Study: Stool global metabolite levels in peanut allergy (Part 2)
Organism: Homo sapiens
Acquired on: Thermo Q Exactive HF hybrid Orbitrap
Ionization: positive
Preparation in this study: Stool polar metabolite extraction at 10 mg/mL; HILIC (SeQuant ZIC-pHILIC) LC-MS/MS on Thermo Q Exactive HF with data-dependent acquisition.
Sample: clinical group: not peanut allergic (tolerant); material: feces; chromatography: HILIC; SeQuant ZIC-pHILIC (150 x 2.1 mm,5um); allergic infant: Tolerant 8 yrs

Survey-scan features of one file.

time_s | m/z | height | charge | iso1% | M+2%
610 | 290.125 | 1.3e5 | - | - | -
610 | 338.133 | 1.3e5 | - | - | -
610 | 286.128 | 1.2e5 | - | - | -
612 | 234.109 | 5.6e5 | - | - | -
612 | 132.102 | 4.6e5 | - | - | -
612 | 105.075 | 4.2e5 | - | - | -
612 | 194.103 | 3.0e5 | - | - | -
612 | 275.134 | 3.0e5 | - | - | -
612 | 236.112 | 2.7e5 | - | - | -
612 | 231.135 | 2.6e5 | - | - | -
612 | 231.099 | 2.2e5 | - | - | -
612 | 143.082 | 2.1e5 | - | - | -
612 | 264.109 | 2.1e5 | - | - | -
612 | 206.139 | 1.8e5 | - | - | -
612 | 130.050 | 1.7e5 | - | - | -
612 | 255.135 | 1.6e5 | - | - | -
612 | 261.107 | 1.5e5 | - | - | -
612 | 207.106 | 1.4e5 | - | - | -
612 | 272.114 | 1.4e5 | - | - | -
612 | 185.590 | 1.3e5 | - | - | -
612 | 327.129 | 1.2e5 | - | - | -
612 | 187.108 | 1.2e5 | - | - | -
612 | 314.184 | 1.1e5 | - | - | -
613 | 234.107 | 3.4e5 | - | - | -
613 | 304.152 | 1.7e5 | - | - | -
613 | 267.135 | 1.7e5 | - | - | -
613 | 314.180 | 1.3e5 | - | - | -
613 | 226.070 | 1.1e5 | - | - | -
613 | 375.178 | 1.1e5 | - | - | -
613 | 250.091 | 1.1e5 | - | - | -
615 | 218.049 | 6.1e5 | - | - | -
615 | 192.123 | 4.8e5 | - | - | -
615 | 233.112 | 2.9e5 | - | - | -
615 | 169.098 | 2.6e5 | - | - | -
615 | 273.118 | 2.3e5 | - | - | -
615 | 289.090 | 1.7e5 | - | - | -
615 | 181.061 | 1.7e5 | - | - | -
615 | 174.113 | 1.6e5 | - | - | -
615 | 123.041 | 1.4e5 | - | - | -
616 | 130.160 | 4.8e5 | - | - | -
